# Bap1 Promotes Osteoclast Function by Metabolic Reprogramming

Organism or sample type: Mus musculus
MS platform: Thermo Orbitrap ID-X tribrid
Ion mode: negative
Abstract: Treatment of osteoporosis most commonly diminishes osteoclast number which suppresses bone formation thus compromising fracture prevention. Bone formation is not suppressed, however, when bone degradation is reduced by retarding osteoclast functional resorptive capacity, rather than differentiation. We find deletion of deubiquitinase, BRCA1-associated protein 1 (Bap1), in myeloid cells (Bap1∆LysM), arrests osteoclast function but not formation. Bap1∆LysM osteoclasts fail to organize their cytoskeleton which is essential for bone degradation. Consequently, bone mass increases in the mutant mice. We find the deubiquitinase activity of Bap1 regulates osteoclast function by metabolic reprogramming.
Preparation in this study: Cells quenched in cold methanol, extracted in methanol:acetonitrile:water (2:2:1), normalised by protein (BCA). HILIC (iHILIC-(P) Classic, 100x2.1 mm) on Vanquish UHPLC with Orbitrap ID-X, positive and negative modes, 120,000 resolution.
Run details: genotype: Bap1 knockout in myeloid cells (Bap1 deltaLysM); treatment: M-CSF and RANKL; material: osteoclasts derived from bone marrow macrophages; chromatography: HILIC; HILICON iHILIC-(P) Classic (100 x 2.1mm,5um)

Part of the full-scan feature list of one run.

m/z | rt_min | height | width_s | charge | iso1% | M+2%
174.961 | 10.86 | 3.6e3 | 50 | - | - | -
117.004 | 10.86 | 1.8e3 | 73 | - | - | -
172.063 | 10.86 | 1.6e3 | 23 | - | - | -
99.028 | 10.86 | 1.6e3 | 94 | - | - | -
128.035 | 10.89 | 3.9e4 | 94 | - | - | -
101.024 | 10.89 | 1.7e4 | 10 | - | - | -
91.040 | 10.89 | 1.4e4 | 12 | - | - | -
91.030 | 10.89 | 1.3e4 | 25 | - | - | -
166.054 | 10.89 | 1.3e4 | 50 | - | - | -
88.004 | 10.89 | 9.4e3 | 15 | - | - | -
154.947 | 10.89 | 8.8e3 | 75 | - | - | -
235.954 | 10.89 | 7.3e3 | 65 | - | - | -
172.958 | 10.89 | 7.2e3 | 75 | - | - | -
86.975 | 10.89 | 6.3e3 | 23 | - | - | -
125.036 | 10.89 | 4.5e3 | 225 | - | - | -
570.848 | 10.89 | 2.8e3 | 21 | - | - | -
156.950 | 10.89 | 2.6e3 | 98 | - | - | -
232.925 | 10.89 | 2.1e3 | 63 | - | - | -
185.155 | 10.89 | 1.3e3 | 58 | - | - | -
129.067 | 10.89 | 1.2e3 | 173 | - | - | -
130.087 | 10.92 | 2.3e4 | 50 | - | - | -
114.936 | 10.92 | 5.2e3 | 36 | - | - | -
141.021 | 10.92 | 3.5e3 | 42 | - | - | -
112.004 | 10.92 | 1.7e3 | 92 | - | - | -
145.052 | 10.92 | 1.3e3 | 23 | - | - | -
101.025 | 10.96 | 1.4e4 | 13 | 1 | 6 | -
124.052 | 10.96 | 2.0e3 | 161 | - | - | -
126.020 | 10.96 | 1.7e3 | 69 | - | - | -
84.028 | 10.96 | 1.2e3 | 94 | - | - | -
96.977 | 10.99 | 4.8e3 | 10 | - | - | -
194.906 | 11.02 | 1.8e4 | 12 | - | - | -
123.056 | 11.02 | 3.8e3 | 287 | - | - | -
436.840 | 11.02 | 2.3e3 | 36 | - | - | -
158.061 | 11.02 | 1.3e3 | 61 | - | - | -
179.056 | 11.02 | 1.2e3 | 29 | - | - | -
276.932 | 11.02 | 1.2e3 | 67 | - | - | -
152.072 | 11.02 | 1.2e3 | 56 | - | - | -
134.047 | 11.05 | 1.8e4 | 119 | - | - | -
130.051 | 11.05 | 7.2e3 | 59 | - | - | -
86.975 | 11.05 | 5.9e3 | 21 | - | - | -
93.019 | 11.05 | 4.3e3 | 17 | - | - | -
173.082 | 11.05 | 2.6e3 | 136 | - | - | -
172.063 | 11.05 | 1.6e3 | 10 | - | - | -
117.036 | 11.05 | 1.2e3 | 111 | - | - | -
161.082 | 11.05 | 1.2e3 | 104 | - | - | -
196.939 | 11.08 | 4.1e4 | 38 | - | - | -
91.040 | 11.08 | 1.3e4 | 12 | - | - | -
90.010 | 11.08 | 6.9e3 | 63 | - | - | -
255.230 | 11.08 | 5.0e3 | 13 | - | - | -
78.959 | 11.08 | 4.3e3 | 19 | - | - | -
212.913 | 11.08 | 4.0e3 | 54 | - | - | -
398.825 | 11.08 | 3.5e3 | 10 | - | - | -
414.859 | 11.08 | 3.0e3 | 40 | - | - | -
160.025 | 11.08 | 2.9e3 | 27 | - | - | -
87.004 | 11.08 | 2.5e3 | 67 | - | - | -
122.036 | 11.08 | 1.8e3 | 56 | - | - | -
153.067 | 11.08 | 1.4e3 | 205 | - | - | -
140.035 | 11.12 | 2.4e3 | 142 | - | - | -
174.986 | 11.12 | 1.8e3 | 58 | - | - | -
198.908 | 11.12 | 1.4e3 | 10 | - | - | -
67.030 | 11.15 | 1.5e3 | 38 | - | - | -
594.793 | 11.15 | 1.3e3 | 40 | - | - | -
103.040 | 11.18 | 6.0e3 | 315 | - | - | -
92.022 | 11.18 | 6.0e3 | 68 | - | - | -
78.959 | 11.18 | 4.8e3 | 8 | - | - | -
147.946 | 11.18 | 2.0e3 | 56 | - | - | -
162.031 | 11.18 | 1.7e3 | 58 | - | - | -
174.041 | 11.18 | 1.7e3 | 73 | - | - | -
118.993 | 11.18 | 1.2e3 | 44 | - | - | -
93.009 | 11.21 | 3.7e4 | 283 | - | - | -
194.906 | 11.21 | 2.4e4 | 23 | - | - | -
99.020 | 11.21 | 2.4e4 | 65 | 1 | 3 | -
116.928 | 11.21 | 2.0e4 | 40 | - | - | -
96.960 | 11.21 | 1.0e4 | 36 | - | - | -
570.849 | 11.21 | 2.9e3 | 33 | - | - | -
100.004 | 11.21 | 2.4e3 | 69 | - | - | -
133.052 | 11.21 | 1.9e3 | 15 | - | - | -
258.882 | 11.21 | 1.8e3 | 35 | - | - | -
213.113 | 11.21 | 1.4e3 | 12 | - | - | -
94.001 | 11.21 | 1.3e3 | 52 | - | - | -
255.225 | 11.21 | 1.3e3 | 58 | - | - | -
325.185 | 11.21 | 1.3e3 | 33 | - | - | -
100.986 | 11.24 | 2.5e4 | 8 | - | - | -
95.980 | 11.24 | 9.2e3 | 127 | - | - | -
394.885 | 11.24 | 8.1e3 | 46 | - | - | -
416.867 | 11.24 | 4.7e3 | 42 | - | - | -
93.019 | 11.24 | 4.2e3 | 21 | - | - | -
107.050 | 11.24 | 2.3e3 | 157 | - | - | -
134.036 | 11.24 | 1.9e3 | 38 | - | - | -
151.061 | 11.24 | 1.8e3 | 71 | - | - | -
388.876 | 11.24 | 1.7e3 | 17 | - | - | -
143.046 | 11.24 | 1.4e3 | 58 | - | - | -
410.859 | 11.24 | 1.3e3 | 19 | - | - | -
141.056 | 11.24 | 1.3e3 | 81 | - | - | -
177.067 | 11.24 | 1.2e3 | 196 | - | - | -
516.825 | 11.24 | 1.2e3 | 15 | - | - | -
98.025 | 11.28 | 3.0e4 | 188 | - | - | -
93.001 | 11.28 | 2.3e4 | 165 | - | - | -
87.009 | 11.28 | 2.0e4 | 40 | - | - | -
115.051 | 11.28 | 1.2e4 | 39 | - | - | -
88.004 | 11.28 | 9.6e3 | 29 | - | - | -
234.936 | 11.28 | 6.4e3 | 92 | - | - | -
115.040 | 11.28 | 5.4e3 | 232 | - | - | -
126.031 | 11.28 | 3.8e3 | 286 | - | - | -
548.868 | 11.28 | 3.7e3 | 19 | - | - | -
111.056 | 11.28 | 2.5e3 | 134 | - | - | -
278.887 | 11.28 | 1.9e3 | 31 | - | - | -
172.063 | 11.28 | 1.7e3 | 25 | - | - | -
89.024 | 11.31 | 4.0e4 | 240 | - | - | -
83.025 | 11.31 | 3.7e4 | 197 | - | - | -
75.009 | 11.31 | 2.7e4 | 190 | - | - | -
112.052 | 11.31 | 2.3e4 | 38 | - | - | -
121.041 | 11.31 | 1.8e4 | 35 | - | - | -
82.041 | 11.31 | 1.1e4 | 83 | - | - | -
111.020 | 11.31 | 8.0e3 | 15 | - | - | -
96.977 | 11.31 | 6.0e3 | 10 | - | - | -
174.962 | 11.31 | 2.8e3 | 65 | - | - | -
272.884 | 11.31 | 2.7e3 | 27 | - | - | -
394.872 | 11.31 | 2.2e3 | 38 | - | - | -
153.030 | 11.31 | 2.0e3 | 50 | - | - | -
148.061 | 11.31 | 1.7e3 | 63 | - | - | -
432.841 | 11.31 | 1.4e3 | 33 | - | - | -
157.062 | 11.31 | 1.4e3 | 73 | - | - | -
149.945 | 11.31 | 1.3e3 | 73 | - | - | -
146.036 | 11.31 | 1.2e3 | 63 | - | - | -
216.925 | 11.34 | 9.3e3 | 115 | - | - | -
82.030 | 11.34 | 5.8e3 | 287 | - | - | -
86.025 | 11.34 | 4.8e3 | 202 | - | - | -
155.046 | 11.34 | 3.9e3 | 79 | - | - | -
145.087 | 11.34 | 1.3e3 | 82 | - | - | -
294.916 | 11.34 | 1.3e3 | 46 | - | - | -
494.844 | 11.34 | 1.3e3 | 40 | - | - | -
183.103 | 11.34 | 1.2e3 | 188 | - | - | -
74.025 | 11.37 | 2.2e4 | 23 | - | - | -
87.009 | 11.37 | 1.7e4 | 19 | - | - | -
91.030 | 11.37 | 1.3e4 | 19 | - | - | -
294.179 | 11.37 | 3.7e3 | 161 | - | - | -
129.031 | 11.37 | 3.5e3 | 203 | - | - | -
130.041 | 11.37 | 2.7e3 | 57 | - | - | -
274.887 | 11.37 | 1.9e3 | 27 | - | - | -
156.030 | 11.37 | 1.3e3 | 77 | - | - | -
184.061 | 11.37 | 1.3e3 | 36 | - | - | -
185.118 | 11.40 | 2.4e3 | 86 | - | - | -
276.911 | 11.40 | 1.2e3 | 36 | - | - | -
101.024 | 11.44 | 1.6e4 | 27 | - | - | -
121.041 | 11.44 | 1.5e4 | 11 | - | - | -
156.945 | 11.44 | 9.4e3 | 15 | - | - | -
592.831 | 11.44 | 2.4e3 | 38 | - | - | -
103.015 | 11.44 | 2.4e3 | 36 | - | - | -
94.983 | 11.44 | 2.2e3 | 13 | - | - | -
91.024 | 11.44 | 1.8e3 | 31 | - | - | -
174.962 | 11.44 | 1.8e3 | 19 | - | - | -
249.877 | 11.44 | 1.7e3 | 10 | - | - | -
614.813 | 11.44 | 1.3e3 | 35 | - | - | -
112.052 | 11.47 | 2.2e4 | 27 | - | - | -
96.970 | 11.47 | 1.6e4 | 34 | - | - | -
87.045 | 11.47 | 4.6e3 | 289 | - | - | -
478.790 | 11.47 | 2.3e3 | 10 | - | - | -
117.031 | 11.47 | 1.3e3 | 77 | - | - | -
88.004 | 11.50 | 8.9e3 | 10 | - | - | -
94.993 | 11.50 | 5.1e3 | 54 | - | - | -
138.031 | 11.50 | 2.7e3 | 184 | - | - | -
149.047 | 11.50 | 2.0e3 | 42 | - | - | -
96.978 | 11.53 | 5.6e3 | 56 | - | - | -
101.036 | 11.53 | 2.7e3 | 282 | - | - | -
101.061 | 11.53 | 2.4e3 | 225 | - | - | -
438.847 | 11.53 | 2.4e3 | 6 | - | - | -
151.040 | 11.53 | 1.9e3 | 17 | - | - | -
133.052 | 11.53 | 1.7e3 | 11 | - | - | -
636.792 | 11.53 | 1.4e3 | 25 | - | - | -
213.113 | 11.53 | 1.2e3 | 13 | - | - | -
166.957 | 11.56 | 3.0e4 | 8 | - | - | -
130.087 | 11.56 | 1.8e4 | 36 | - | - | -
136.052 | 11.56 | 2.4e3 | 19 | - | - | -
94.013 | 11.56 | 1.9e3 | 56 | - | - | -
460.831 | 11.56 | 1.5e3 | 10 | - | - | -
121.031 | 11.56 | 1.3e3 | 123 | - | - | -
132.868 | 11.56 | 1.3e3 | 11 | - | - | -
91.040 | 11.60 | 1.2e4 | 46 | - | - | -
88.004 | 11.60 | 8.4e3 | 13 | - | - | -
98.025 | 11.63 | 2.4e4 | 13 | - | - | -
142.996 | 11.63 | 1.5e4 | 6 | - | - | -
218.921 | 11.66 | 1.1e4 | 18 | - | - | -
258.913 | 11.69 | 3.0e4 | 29 | - | - | -
278.942 | 11.69 | 7.2e3 | 39 | - | - | -
430.851 | 11.69 | 4.3e3 | 12 | - | - | -
173.495 | 11.72 | 2.4e4 | 12 | - | - | -
166.953 | 11.72 | 1.4e4 | 22 | - | - | -
188.934 | 11.72 | 1.3e4 | 9 | - | - | -
228.938 | 11.72 | 8.9e3 | 5 | - | - | -
236.931 | 11.72 | 8.5e3 | 41 | - | - | -
465.854 | 11.72 | 6.0e3 | 14 | - | - | -
446.845 | 11.72 | 5.3e3 | 10 | - | - | -
166.994 | 11.75 | 3.2e4 | 9 | - | - | -
343.896 | 11.75 | 3.1e4 | 15 | - | - | -
319.935 | 11.75 | 1.7e4 | 14 | - | - | -
453.852 | 11.75 | 1.6e4 | 15 | - | - | -
102.990 | 11.75 | 1.5e4 | 24 | - | - | -
166.962 | 11.75 | 1.3e4 | 20 | - | - | -
600.818 | 11.75 | 1.2e4 | 12 | - | - | -
